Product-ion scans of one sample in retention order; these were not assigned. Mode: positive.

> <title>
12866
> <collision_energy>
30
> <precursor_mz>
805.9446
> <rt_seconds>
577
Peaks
184.073 = 100

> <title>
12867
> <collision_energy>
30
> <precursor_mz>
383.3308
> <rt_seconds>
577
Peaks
58.061 = 31; 79.441 = 26; 88.113 = 38; 94.334 = 30; 97.666 = 27;
383.331 = 100

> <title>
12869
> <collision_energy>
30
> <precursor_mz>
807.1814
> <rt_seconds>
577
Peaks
86.096 = 3; 184.073 = 100; 185.077 = 4

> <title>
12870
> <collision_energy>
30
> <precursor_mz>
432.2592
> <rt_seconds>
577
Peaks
90.659 = 92; 110.907 = 100; 181.091 = 99; 253.514 = 96; 264.042 = 99

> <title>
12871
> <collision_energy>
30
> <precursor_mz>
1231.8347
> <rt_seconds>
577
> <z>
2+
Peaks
184.074 = 17; 198.195 = 15; 289.469 = 14; 307.700 = 15; 325.399 = 19;
338.446 = 14; 623.507 = 24; 645.487 = 100; 646.492 = 41; 769.480 = 63;
770.487 = 24; 828.550 = 75; 829.553 = 36; 848.648 = 15; 1164.378 = 16;
1317.783 = 16

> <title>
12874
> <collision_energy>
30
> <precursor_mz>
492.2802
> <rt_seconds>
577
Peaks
76.695 = 85; 133.750 = 71; 164.424 = 85; 172.319 = 72; 303.799 = 100

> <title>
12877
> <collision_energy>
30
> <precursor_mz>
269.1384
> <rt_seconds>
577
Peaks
50.218 = 100; 69.534 = 85; 100.740 = 86

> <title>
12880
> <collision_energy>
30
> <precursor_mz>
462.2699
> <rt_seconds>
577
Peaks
69.881 = 98; 96.490 = 100; 204.955 = 95

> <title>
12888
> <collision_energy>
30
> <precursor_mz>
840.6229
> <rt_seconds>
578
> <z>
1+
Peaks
184.073 = 100; 782.571 = 7

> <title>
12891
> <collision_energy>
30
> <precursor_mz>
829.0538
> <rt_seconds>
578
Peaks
146.982 = 69; 184.073 = 5; 339.290 = 7; 487.220 = 5; 623.502 = 8;
624.506 = 4; 645.485 = 100; 646.489 = 42; 769.477 = 24; 770.480 = 14

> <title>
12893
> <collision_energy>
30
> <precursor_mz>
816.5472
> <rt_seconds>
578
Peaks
86.096 = 28; 146.982 = 91; 184.074 = 25; 299.030 = 4; 489.239 = 6;
611.503 = 26; 633.485 = 100; 634.495 = 13; 645.486 = 11; 757.477 = 40;
816.547 = 21

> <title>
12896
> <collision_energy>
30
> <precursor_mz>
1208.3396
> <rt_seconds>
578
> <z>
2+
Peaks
184.073 = 100; 224.854 = 13; 226.122 = 15; 482.330 = 18; 646.472 = 18;
685.545 = 17; 849.031 = 15; 1183.004 = 15; 2186.859 = 15

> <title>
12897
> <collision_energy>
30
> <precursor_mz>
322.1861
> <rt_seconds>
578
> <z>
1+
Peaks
52.435 = 97; 54.873 = 85; 80.757 = 96; 84.998 = 97; 103.331 = 90;
105.948 = 100; 125.210 = 78; 191.056 = 87

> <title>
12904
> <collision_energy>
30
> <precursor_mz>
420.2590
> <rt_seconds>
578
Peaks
101.209 = 80; 111.532 = 88; 145.806 = 100; 209.204 = 71; 411.184 = 90

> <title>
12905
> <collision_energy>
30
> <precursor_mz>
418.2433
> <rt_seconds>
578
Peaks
99.044 = 100; 148.566 = 89; 156.832 = 87

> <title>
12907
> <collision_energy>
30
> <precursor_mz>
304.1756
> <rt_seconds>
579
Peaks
73.045 = 70; 90.877 = 100; 238.260 = 72; 263.735 = 91

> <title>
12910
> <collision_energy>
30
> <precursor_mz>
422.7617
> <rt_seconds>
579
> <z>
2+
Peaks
105.728 = 79; 341.177 = 100

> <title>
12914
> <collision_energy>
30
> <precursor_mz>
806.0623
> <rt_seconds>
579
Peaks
86.096 = 3; 184.073 = 100

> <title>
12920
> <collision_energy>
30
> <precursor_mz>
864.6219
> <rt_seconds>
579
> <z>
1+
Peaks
184.073 = 100; 806.556 = 6

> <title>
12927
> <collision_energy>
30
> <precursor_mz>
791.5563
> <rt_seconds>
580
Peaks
146.982 = 22; 184.073 = 100; 285.984 = 12; 377.819 = 13; 433.849 = 12;
502.332 = 18; 575.503 = 30

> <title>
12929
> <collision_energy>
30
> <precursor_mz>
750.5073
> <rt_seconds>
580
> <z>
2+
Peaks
184.075 = 45; 204.287 = 25; 325.273 = 64; 567.528 = 26; 609.491 = 100;
617.179 = 30; 1323.739 = 29

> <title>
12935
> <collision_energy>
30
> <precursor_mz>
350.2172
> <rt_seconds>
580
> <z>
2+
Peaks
78.256 = 94; 80.349 = 75; 83.682 = 79; 103.482 = 86; 106.073 = 80;
120.218 = 83; 145.518 = 87; 152.251 = 100

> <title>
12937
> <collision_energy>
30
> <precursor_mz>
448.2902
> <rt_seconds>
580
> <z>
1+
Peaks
264.196 = 85; 297.069 = 100; 300.011 = 96; 373.664 = 94; 432.035 = 97

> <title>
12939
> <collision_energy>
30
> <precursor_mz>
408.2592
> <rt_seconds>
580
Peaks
69.023 = 96; 82.495 = 91; 86.853 = 86; 97.065 = 100; 185.265 = 89;
276.717 = 88

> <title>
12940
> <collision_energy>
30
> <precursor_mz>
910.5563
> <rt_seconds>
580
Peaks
126.055 = 31; 184.073 = 61; 645.487 = 100; 828.565 = 41

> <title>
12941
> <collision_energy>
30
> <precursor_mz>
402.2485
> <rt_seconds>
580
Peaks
51.987 = 100; 100.862 = 85; 153.005 = 100; 367.797 = 92

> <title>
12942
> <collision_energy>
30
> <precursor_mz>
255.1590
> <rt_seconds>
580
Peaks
52.353 = 100; 54.621 = 93; 54.871 = 77; 64.221 = 87; 129.920 = 83;
170.722 = 85

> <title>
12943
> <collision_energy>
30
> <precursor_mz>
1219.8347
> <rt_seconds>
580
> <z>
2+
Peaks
184.074 = 100; 224.572 = 44; 645.482 = 70; 828.558 = 84

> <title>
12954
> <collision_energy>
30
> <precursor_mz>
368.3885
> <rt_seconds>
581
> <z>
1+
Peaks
101.694 = 3; 368.388 = 100

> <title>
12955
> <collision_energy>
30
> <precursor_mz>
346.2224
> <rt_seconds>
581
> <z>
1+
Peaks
60.054 = 98; 158.056 = 91; 167.212 = 100; 205.036 = 91; 241.201 = 96

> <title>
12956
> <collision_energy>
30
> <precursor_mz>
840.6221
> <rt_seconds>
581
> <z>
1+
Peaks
184.073 = 100; 185.076 = 13; 493.514 = 7; 784.564 = 7

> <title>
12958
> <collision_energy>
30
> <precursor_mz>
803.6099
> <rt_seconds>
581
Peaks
86.096 = 25; 133.115 = 3; 146.982 = 81; 184.073 = 87; 185.077 = 9;
245.080 = 4; 271.227 = 3; 599.500 = 23; 621.486 = 100; 745.466 = 25

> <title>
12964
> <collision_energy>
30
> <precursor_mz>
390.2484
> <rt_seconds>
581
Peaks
57.070 = 25; 149.023 = 100; 198.541 = 21; 202.203 = 20; 260.627 = 22;
325.633 = 22

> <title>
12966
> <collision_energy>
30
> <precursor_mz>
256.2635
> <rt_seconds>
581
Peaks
60.900 = 20; 88.276 = 22; 151.611 = 22; 230.037 = 21; 256.263 = 100

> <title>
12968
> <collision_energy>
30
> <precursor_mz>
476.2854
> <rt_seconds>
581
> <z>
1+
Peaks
51.574 = 83; 101.734 = 100; 134.225 = 83

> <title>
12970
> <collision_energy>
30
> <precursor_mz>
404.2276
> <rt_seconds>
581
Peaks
88.112 = 100; 264.428 = 75

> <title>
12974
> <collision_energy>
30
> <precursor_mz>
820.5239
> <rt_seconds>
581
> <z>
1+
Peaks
86.096 = 5; 162.956 = 7; 184.073 = 100

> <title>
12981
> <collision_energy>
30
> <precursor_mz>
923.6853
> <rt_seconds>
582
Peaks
102.092 = 10; 184.073 = 100; 307.870 = 8; 367.262 = 12

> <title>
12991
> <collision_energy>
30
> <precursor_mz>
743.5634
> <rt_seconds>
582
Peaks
184.073 = 100

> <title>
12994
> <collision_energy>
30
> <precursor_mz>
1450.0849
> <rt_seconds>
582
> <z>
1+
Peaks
184.073 = 100; 706.539 = 7; 744.545 = 7

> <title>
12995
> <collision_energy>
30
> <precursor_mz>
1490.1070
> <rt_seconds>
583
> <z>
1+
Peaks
184.073 = 100; 185.077 = 18; 186.078 = 6; 745.558 = 6

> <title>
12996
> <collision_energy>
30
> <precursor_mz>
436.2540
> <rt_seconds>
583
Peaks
89.926 = 85; 110.969 = 80; 149.023 = 100; 179.152 = 85; 203.226 = 71

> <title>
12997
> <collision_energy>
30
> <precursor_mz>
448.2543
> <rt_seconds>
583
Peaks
137.824 = 95; 328.882 = 99; 389.012 = 79; 421.880 = 100

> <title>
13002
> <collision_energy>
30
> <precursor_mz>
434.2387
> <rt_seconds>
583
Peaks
90.390 = 98; 109.203 = 100

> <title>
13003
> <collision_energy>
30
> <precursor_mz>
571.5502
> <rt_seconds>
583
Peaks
67.054 = 14; 69.070 = 11; 71.086 = 14; 81.070 = 21; 83.085 = 15;
85.101 = 11; 95.085 = 26; 109.101 = 14; 133.086 = 10; 135.116 = 13;
225.224 = 10; 226.224 = 10; 351.226 = 8; 517.901 = 8; 571.551 = 100

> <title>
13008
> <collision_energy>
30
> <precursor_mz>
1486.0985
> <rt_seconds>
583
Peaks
184.073 = 100; 744.552 = 6

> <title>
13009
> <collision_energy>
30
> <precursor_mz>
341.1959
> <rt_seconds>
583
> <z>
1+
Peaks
58.804 = 74; 120.568 = 100; 240.966 = 86; 276.857 = 83

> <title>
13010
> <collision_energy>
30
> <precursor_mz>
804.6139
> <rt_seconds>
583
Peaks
86.096 = 28; 95.086 = 5; 146.982 = 100; 184.073 = 34; 185.077 = 3;
465.237 = 3; 599.502 = 30; 600.505 = 3; 621.485 = 98; 622.486 = 12;
745.475 = 35; 746.470 = 4

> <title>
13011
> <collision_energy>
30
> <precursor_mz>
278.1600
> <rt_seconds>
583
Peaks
73.967 = 39; 79.043 = 37; 115.075 = 63; 149.023 = 100

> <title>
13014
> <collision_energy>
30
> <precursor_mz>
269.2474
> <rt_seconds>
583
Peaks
53.069 = 87; 109.101 = 85; 123.080 = 100; 132.049 = 90; 239.777 = 86

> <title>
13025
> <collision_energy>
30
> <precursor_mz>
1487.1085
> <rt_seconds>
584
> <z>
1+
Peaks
184.073 = 100; 744.555 = 10

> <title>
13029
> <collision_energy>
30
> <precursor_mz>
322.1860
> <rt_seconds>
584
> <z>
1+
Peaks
60.908 = 88; 63.850 = 98; 65.008 = 100; 68.370 = 99; 94.017 = 89;
181.463 = 86

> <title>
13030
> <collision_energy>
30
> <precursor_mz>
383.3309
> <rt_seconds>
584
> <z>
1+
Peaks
66.311 = 21; 69.084 = 22; 79.786 = 24; 82.809 = 22; 115.051 = 25;
383.330 = 100

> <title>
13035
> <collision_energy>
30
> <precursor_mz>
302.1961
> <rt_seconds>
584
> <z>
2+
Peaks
64.675 = 80; 95.554 = 89; 98.317 = 94; 99.044 = 100; 104.856 = 79;
185.605 = 82; 232.500 = 98

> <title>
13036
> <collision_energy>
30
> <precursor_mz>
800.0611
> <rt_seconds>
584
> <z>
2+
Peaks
177.668 = 7; 184.073 = 100; 185.077 = 13; 601.519 = 26; 733.325 = 7

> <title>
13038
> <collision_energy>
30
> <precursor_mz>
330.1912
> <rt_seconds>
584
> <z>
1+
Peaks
59.087 = 82; 82.580 = 79; 109.465 = 86; 136.630 = 92; 263.938 = 100

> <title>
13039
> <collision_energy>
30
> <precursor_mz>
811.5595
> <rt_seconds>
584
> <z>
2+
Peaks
184.074 = 100; 307.316 = 24; 321.557 = 26; 565.104 = 27; 680.166 = 26;
989.820 = 29; 1114.107 = 32

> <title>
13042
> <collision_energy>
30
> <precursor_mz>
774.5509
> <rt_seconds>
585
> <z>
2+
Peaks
184.074 = 100; 450.049 = 9; 599.510 = 10; 875.059 = 11; 1115.507 = 10;
1154.250 = 9

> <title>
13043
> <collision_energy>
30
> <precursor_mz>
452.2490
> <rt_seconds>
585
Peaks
89.060 = 81; 115.095 = 72; 133.086 = 100; 239.151 = 75; 269.954 = 68

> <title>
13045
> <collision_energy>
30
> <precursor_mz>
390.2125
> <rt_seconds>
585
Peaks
149.023 = 100; 180.149 = 17; 247.256 = 14; 334.981 = 15

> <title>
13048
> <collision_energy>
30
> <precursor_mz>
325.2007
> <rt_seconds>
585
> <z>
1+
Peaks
83.262 = 100; 89.992 = 96; 100.471 = 99; 251.408 = 98

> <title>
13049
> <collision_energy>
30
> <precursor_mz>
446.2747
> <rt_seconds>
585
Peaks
65.906 = 82; 100.135 = 88; 207.262 = 100; 249.220 = 79

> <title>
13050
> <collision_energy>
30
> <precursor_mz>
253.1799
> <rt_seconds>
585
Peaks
180.378 = 100

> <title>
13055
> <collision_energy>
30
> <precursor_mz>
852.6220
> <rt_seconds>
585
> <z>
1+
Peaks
184.073 = 100; 794.566 = 8

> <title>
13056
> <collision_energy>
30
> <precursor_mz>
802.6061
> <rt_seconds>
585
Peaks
184.073 = 100; 744.557 = 8

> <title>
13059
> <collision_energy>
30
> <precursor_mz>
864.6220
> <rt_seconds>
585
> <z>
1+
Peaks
120.938 = 3; 163.082 = 4; 184.073 = 100; 337.113 = 3; 806.571 = 7

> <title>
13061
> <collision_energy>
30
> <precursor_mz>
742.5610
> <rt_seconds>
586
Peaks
78.074 = 5; 123.117 = 7; 184.073 = 47; 272.295 = 6; 419.279 = 5;
570.547 = 100; 571.549 = 13

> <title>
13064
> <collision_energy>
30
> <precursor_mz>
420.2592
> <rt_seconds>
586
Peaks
58.052 = 100; 95.115 = 83; 127.984 = 79; 255.094 = 88

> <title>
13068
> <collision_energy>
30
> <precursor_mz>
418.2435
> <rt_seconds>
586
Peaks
52.035 = 86; 317.431 = 100; 342.853 = 89; 354.189 = 96

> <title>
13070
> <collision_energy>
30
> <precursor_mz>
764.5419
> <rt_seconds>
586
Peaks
95.086 = 8; 121.102 = 10; 129.136 = 8; 160.837 = 8; 184.073 = 35;
195.002 = 100; 570.548 = 14; 623.503 = 36

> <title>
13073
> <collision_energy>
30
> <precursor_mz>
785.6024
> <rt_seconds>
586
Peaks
86.096 = 5; 184.073 = 100; 185.077 = 33; 186.078 = 21

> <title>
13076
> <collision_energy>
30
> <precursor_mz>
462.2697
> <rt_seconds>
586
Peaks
69.040 = 99; 88.112 = 100; 199.948 = 87

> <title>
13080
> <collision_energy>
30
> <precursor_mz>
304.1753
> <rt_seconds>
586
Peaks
58.505 = 99; 73.910 = 98; 93.343 = 100; 175.206 = 97; 240.639 = 99;
242.646 = 88

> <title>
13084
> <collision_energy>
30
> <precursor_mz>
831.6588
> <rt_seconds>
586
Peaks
184.073 = 100

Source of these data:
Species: Caenorhabditis elegans
Mass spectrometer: Thermo Orbitrap ID-X Tribrid
Sample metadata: time: day 1 adult; medium: NGM plates with OP50, 51 mM NaCl; material: whole worms (day 1 adults); method: positive mode lipidomics, C18; genotype: osm-8(dr170) ptr-23(dr180) double mutant; sample source: C.Elegans tissue
Project: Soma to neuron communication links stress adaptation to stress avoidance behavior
